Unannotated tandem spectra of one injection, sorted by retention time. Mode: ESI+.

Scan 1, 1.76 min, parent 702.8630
# m/z	Relative
430.9134	5
362.9254	18
294.9387	6
226.9511	100
158.9638	17
90.9770	10

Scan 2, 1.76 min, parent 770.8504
# m/z	Relative
430.9131	10
362.9263	25
294.9382	6
226.9511	100
158.9639	15
90.9770	8

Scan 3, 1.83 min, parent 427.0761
# m/z	Relative
427.0771	15
417.2875	7
384.2994	7
321.0497	58
297.0484	10
291.0388	23
279.0383	60
273.0290	7
265.0218	12
261.0277	100
243.0172	29
219.0177	11
201.0067	10
189.0069	11
158.9966	10
123.0517	6
81.0340	5

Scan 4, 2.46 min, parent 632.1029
# m/z	Relative
454.0804	36
436.0690	33
418.0648	12
308.0419	100
290.0309	65
236.0573	30
219.0316	9
218.0466	13
164.0558	25
153.9072	6

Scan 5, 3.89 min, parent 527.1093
# m/z	Relative
427.7073	4
399.0598	10
359.0700	6
271.0131	10
231.0217	6
197.0470	4
191.0289	100
164.8375	5
156.9478	6
62.9824	77
54.0213	3

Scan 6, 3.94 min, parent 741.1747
# m/z	Relative
741.1758	44
571.1159	74
568.7892	7
451.0954	73
449.0789	7
433.0854	12
419.0684	100
409.0843	51
407.0748	10
301.0642	9
293.6927	6
289.0636	58
287.0550	8
257.0447	8
169.9973	7
165.0478	40
164.0398	8

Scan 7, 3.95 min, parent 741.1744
# m/z	Relative
741.1733	58
571.1154	77
506.4171	7
451.0953	80
433.0873	14
427.7674	6
419.0682	100
414.7616	8
409.0853	90
407.0751	13
301.0642	18
289.0634	66
287.0535	10
259.0591	8
210.2580	7
165.0482	40
164.0399	6

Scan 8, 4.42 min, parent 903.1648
# m/z	Relative
783.1281	42
745.8820	12
693.0946	13
681.0876	25
663.0795	93
645.0759	7
489.0705	44
471.0599	34
453.0508	7
429.0495	27
417.0497	22
411.0394	17
405.0507	19
399.0396	38
387.0384	100
369.0282	49
351.0175	11
84.1022	6
65.9280	5

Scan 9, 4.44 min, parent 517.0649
# m/z	Relative
503.2910	4
489.0704	48
481.9597	5
471.0572	24
454.1385	4
435.0474	6
429.0475	30
417.0496	21
411.0415	11
405.0482	27
399.0388	27
387.0853	6
387.0381	100
381.0270	7
369.0274	36
351.0219	8
347.8034	4

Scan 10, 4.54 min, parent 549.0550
# m/z	Relative
549.0598	5
521.0581	19
503.0486	77
485.0385	7
473.0400	4
445.0429	7
443.0289	9
437.9495	4
419.0239	6
400.0325	5
395.0275	36
379.0821	5
377.0174	100
376.9692	7
359.0063	9
340.9991	10
313.0688	6
281.0234	3
204.7916	4

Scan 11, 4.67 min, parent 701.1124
# m/z	Relative
701.1123	14
407.0178	100
406.0218	3
335.0331	15
317.0838	3
313.0506	2

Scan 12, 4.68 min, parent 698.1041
# m/z	Relative
698.1050	5
591.1405	2
551.5569	4
551.0573	17
550.5593	4
485.0346	2
459.0986	17
458.0964	7
457.0936	7
429.0883	6
428.0865	3
427.0827	3
422.0203	3
355.0619	3
315.0564	58
314.0544	63
313.0511	100
312.0549	6

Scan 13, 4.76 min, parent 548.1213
# m/z	Relative
459.1089	100
441.0987	16
423.0884	14
411.9798	5
360.6847	5
339.0652	10
314.0561	8
287.9679	5
181.1085	5
120.0984	4
103.9004	5
99.9124	5

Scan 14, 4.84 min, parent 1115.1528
# m/z	Relative
570.0807	5
569.0704	93
568.0726	4
408.0206	4
407.0175	100
406.0199	7
335.0348	11
313.0527	7
308.8660	3
180.8099	4
137.8460	4

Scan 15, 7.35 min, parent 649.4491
# m/z	Relative
497.1436	6
376.6762	7
269.1716	11
253.1397	39
224.0223	6
223.1299	71
211.8721	6
207.0992	55
193.1195	28
177.0881	100
153.0466	6
120.0932	6
80.9493	6

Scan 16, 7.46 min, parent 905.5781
# m/z	Relative
905.5794	84
816.9886	8
700.7742	8
627.2807	100
626.2695	42
567.2604	61
374.9222	8
354.7803	6
263.7739	6
173.8720	6
102.9296	6
90.0570	6

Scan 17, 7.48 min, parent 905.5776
# m/z	Relative
905.5712	59
627.2793	100
626.2695	31
601.9688	6
567.2601	41
464.0962	5
397.2838	5
383.8845	5
263.7398	6
245.2416	5
243.1491	5
199.8319	6
164.0900	5
93.0547	5

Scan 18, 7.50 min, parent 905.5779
# m/z	Relative
905.5750	78
741.9704	6
719.8712	5
627.2814	100
626.2737	46
595.2613	5
567.2598	48
561.5253	5

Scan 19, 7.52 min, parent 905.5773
# m/z	Relative
905.5748	73
846.1804	6
627.2795	100
626.2747	47
614.2476	6
612.3477	6
595.2598	6
567.2597	60
522.2598	7

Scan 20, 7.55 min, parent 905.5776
# m/z	Relative
905.5760	81
627.2809	100
626.2712	40
595.2502	8
567.2593	53
449.1685	4
405.1747	4
346.2167	3
89.0179	3
88.1169	3

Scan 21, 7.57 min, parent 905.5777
# m/z	Relative
905.5749	74
627.2801	100
626.2713	47
595.2541	5
567.2596	52
320.2957	4
163.9181	3
108.1057	3
82.8679	4

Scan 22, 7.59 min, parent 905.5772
# m/z	Relative
905.5774	77
627.2800	100
626.2699	46
595.2562	6
567.2593	59
189.7905	3
168.0075	3
93.0269	3

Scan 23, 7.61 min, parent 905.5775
# m/z	Relative
905.5757	73
865.2795	2
627.2800	100
626.2717	39
619.3589	3
567.2599	48
360.0543	3
316.2083	3

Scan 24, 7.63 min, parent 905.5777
# m/z	Relative
905.5746	76
873.1982	2
627.2805	100
626.2728	45
595.2548	6
567.2601	48
535.2201	3
139.1507	2

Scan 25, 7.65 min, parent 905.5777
# m/z	Relative
905.5777	79
661.6813	3
627.2797	100
626.2713	46
595.2560	5
567.2603	55
553.2456	3
320.9424	3
77.9874	3

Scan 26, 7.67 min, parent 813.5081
# m/z	Relative
813.5100	100
745.7592	4
641.4421	3
552.5063	5
535.2852	23
519.2933	26
493.6931	3
474.9262	3
453.3126	3
409.7002	3
358.3468	3
314.2764	10
313.2727	12
283.8328	2
245.8878	2
196.1031	2
185.0775	3
184.0730	17
172.8989	2
124.9096	2
86.1068	2
59.9240	2

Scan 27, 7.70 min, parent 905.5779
# m/z	Relative
905.5773	65
627.2803	100
626.2729	36
595.2576	4
567.2593	62
491.7201	2

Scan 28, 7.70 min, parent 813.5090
# m/z	Relative
813.5104	100
747.0816	2
552.5074	6
535.2845	15
519.2942	28
367.9895	2
314.2767	8
313.9552	2
313.2729	8
308.3591	2
257.0292	2
212.9209	2
184.0733	13
60.0794	2

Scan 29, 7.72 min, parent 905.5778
# m/z	Relative
905.5777	70
707.3573	3
627.2803	100
626.2723	44
609.2679	3
595.2552	3
567.2596	56
566.2474	3

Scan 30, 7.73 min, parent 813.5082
# m/z	Relative
813.5097	100
552.5082	6
535.2794	15
519.2913	25
314.2774	16
313.2729	11
185.0764	5
184.0732	23
137.8832	3
129.0532	3
109.1019	3

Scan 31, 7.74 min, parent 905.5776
# m/z	Relative
905.5764	69
627.2802	100
626.2721	40
625.2637	2
609.2733	3
595.2533	5
567.2592	51
493.2257	2

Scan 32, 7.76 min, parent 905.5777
# m/z	Relative
905.5760	69
627.2798	100
626.2727	39
609.2753	2
595.2520	4
567.2595	50
553.2419	2

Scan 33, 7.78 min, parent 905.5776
# m/z	Relative
905.5760	73
627.2802	100
626.2727	37
595.2507	4
567.2596	52
566.2458	2

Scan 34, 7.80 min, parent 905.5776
# m/z	Relative
905.5763	78
627.2799	100
626.2719	42
609.2631	2
595.2562	5
567.2596	53
566.2419	3

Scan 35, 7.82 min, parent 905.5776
# m/z	Relative
905.5763	63
887.5466	2
747.1141	3
627.2804	100
626.2729	40
625.2664	2
595.2506	6
594.2397	2
567.2592	50
566.2503	2

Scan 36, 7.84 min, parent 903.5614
# m/z	Relative
903.5557	65
885.5426	6
875.5605	4
825.8248	2
661.3009	8
625.2639	100
624.2528	24
623.2486	7
607.2540	16
606.2469	4
597.2723	14
593.2394	8
575.2573	6
565.2426	17
564.2299	7
563.2316	2
547.2300	4
537.2495	9
488.1843	2
456.1535	4

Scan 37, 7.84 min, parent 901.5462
# m/z	Relative
901.5424	58
745.7797	3
623.2490	100
622.2404	23
605.2354	6
591.2242	5
579.2589	3
563.2281	64
547.2333	2
545.2173	4

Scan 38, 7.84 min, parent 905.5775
# m/z	Relative
905.5765	72
627.2794	100
626.2719	39
625.2643	2
609.2697	3
608.2647	2
595.2495	4
567.2595	55
566.2519	3
493.2243	3

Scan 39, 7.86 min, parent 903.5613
# m/z	Relative
903.5571	67
885.5486	5
823.2232	3
661.3028	6
625.2629	100
624.2537	23
623.2438	5
607.2546	18
606.2516	2
597.2694	17
593.2394	9
575.2623	10
565.2421	21
564.2297	8
563.2250	3
547.2327	7
537.2487	11
456.1592	2
422.8260	2
410.2875	2
383.0964	2
362.2558	2

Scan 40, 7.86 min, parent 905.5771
# m/z	Relative
905.5768	79
627.2798	100
626.2722	40
596.9203	2
595.2523	4
567.3477	3
567.2595	48
538.2576	2
271.7956	2

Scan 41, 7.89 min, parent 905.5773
# m/z	Relative
905.5765	73
627.2800	100
626.2705	40
609.2690	3
595.2502	4
567.2598	49
566.2507	3

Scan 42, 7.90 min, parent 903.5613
# m/z	Relative
903.5576	61
885.5546	6
843.5290	2
741.7585	2
661.3005	9
625.2640	100
624.2529	22
623.2421	5
607.2549	15
606.2578	3
597.2673	15
593.2424	8
575.2674	8
565.2433	18
564.2330	9
563.2208	2
547.2329	5
537.2491	12
520.2470	3
490.2042	2
456.1543	3

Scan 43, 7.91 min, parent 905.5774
# m/z	Relative
905.5765	90
653.4520	2
627.2794	100
626.2715	45
609.2684	5
595.2534	7
567.2589	58
566.2462	3
493.2204	3

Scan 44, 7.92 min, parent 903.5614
# m/z	Relative
903.5582	62
885.5425	9
875.5671	5
871.5334	3
661.3010	8
625.2634	100
624.2533	19
623.2480	6
607.2549	17
606.2424	3
597.2694	17
593.2375	9
581.2583	3
575.2573	7
565.2418	20
564.2311	6
563.2267	3
547.2351	5
538.2576	2
537.2495	12
515.2426	3
456.1572	3

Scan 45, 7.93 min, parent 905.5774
# m/z	Relative
905.5764	77
627.2805	100
626.2716	44
625.2662	3
609.2679	3
595.2534	6
594.2523	2
574.0893	2
567.2594	51
566.2490	2

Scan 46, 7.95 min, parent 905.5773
# m/z	Relative
905.5754	75
654.2180	2
627.2800	100
626.2722	38
625.2643	2
609.2667	2
608.2510	3
595.2515	8
591.5239	2
567.2595	55
566.2494	2
553.2417	3
412.1758	2
326.6663	2
176.1304	2

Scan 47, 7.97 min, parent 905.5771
# m/z	Relative
905.5762	88
627.2797	100
626.2703	43
609.2656	3
595.2579	5
567.2595	50
554.2507	3
535.2319	2
353.1817	2
107.8523	2

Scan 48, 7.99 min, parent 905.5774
# m/z	Relative
905.5750	75
627.2799	100
626.2724	45
609.2606	3
595.2447	4
567.2590	54
566.2494	3
431.6784	3
346.1929	2
300.0621	3
148.0329	2

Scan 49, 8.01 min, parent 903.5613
# m/z	Relative
903.5567	83
885.5473	7
875.5605	4
871.5446	3
870.5596	4
661.2993	12
635.2766	2
625.2645	100
624.2515	27
623.2480	6
607.2540	23
606.2589	3
597.2687	16
593.2386	9
592.2643	3
575.2593	8
565.2432	19
564.2296	10
547.2320	6
537.2513	12
518.1929	3
458.1747	3

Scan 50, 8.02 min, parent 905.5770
# m/z	Relative
905.5740	76
800.0803	2
627.2798	100
626.2725	44
609.2668	3
608.2644	4
595.2440	5
567.2603	53
327.0337	2
309.1808	2
307.2256	2
273.0305	2

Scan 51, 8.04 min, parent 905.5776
# m/z	Relative
905.5769	87
884.3263	4
667.3765	3
627.2800	100
626.2720	48
609.2680	4
595.2512	7
567.2617	44
566.2479	3
549.2474	4
532.7848	4
520.5002	3
185.2160	3
70.8924	3

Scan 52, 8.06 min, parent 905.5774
# m/z	Relative
905.5756	74
627.2803	100
626.2726	42
609.2612	4
606.2455	4
595.2556	3
567.2597	56
110.8522	2

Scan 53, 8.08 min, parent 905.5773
# m/z	Relative
905.5758	83
627.2806	100
626.2711	44
625.2700	6
609.2635	4
595.2513	5
567.2601	57
553.2520	4
549.2483	3
517.0961	4
493.2281	3
218.8688	3
131.0869	3
126.9354	3

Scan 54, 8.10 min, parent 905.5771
# m/z	Relative
905.5768	73
627.2800	100
626.2716	46
625.2545	3
609.2650	4
595.2586	7
572.9016	3
567.2601	49
566.2462	5
564.4933	3
493.2193	3
466.4258	3
139.8230	2

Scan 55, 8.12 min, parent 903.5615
# m/z	Relative
903.5568	78
885.5419	9
875.5620	5
871.5308	3
870.5602	6
661.3040	6
625.2640	100
624.2541	25
623.2438	6
607.2568	20
606.2540	5
597.2700	13
593.2367	8
575.2611	6
565.2430	21
564.2303	8
563.2192	3
547.2322	5
537.2515	9
503.2380	3
456.1531	3
372.8645	3

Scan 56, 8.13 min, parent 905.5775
# m/z	Relative
905.5766	74
745.8220	6
692.6526	4
627.2800	100
626.2703	40
609.2714	5
567.2596	42
554.2471	5
349.3120	4
307.2274	4
269.8625	4
97.1343	3
82.8657	5
76.0905	3

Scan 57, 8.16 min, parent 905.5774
# m/z	Relative
905.5756	83
861.3687	5
627.2792	100
626.2714	52
609.2675	8
567.2599	56
566.2515	7
549.2480	4
534.4026	4
519.1874	4

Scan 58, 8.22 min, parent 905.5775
# m/z	Relative
905.5695	71
627.2800	100
626.2726	38
609.2601	8
608.2602	6
577.2248	6
567.2620	51
413.4676	5
337.6696	7
277.1525	4
254.2726	5
98.9978	4

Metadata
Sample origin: Begonia
Acquired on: Orbitrap Fusion
Study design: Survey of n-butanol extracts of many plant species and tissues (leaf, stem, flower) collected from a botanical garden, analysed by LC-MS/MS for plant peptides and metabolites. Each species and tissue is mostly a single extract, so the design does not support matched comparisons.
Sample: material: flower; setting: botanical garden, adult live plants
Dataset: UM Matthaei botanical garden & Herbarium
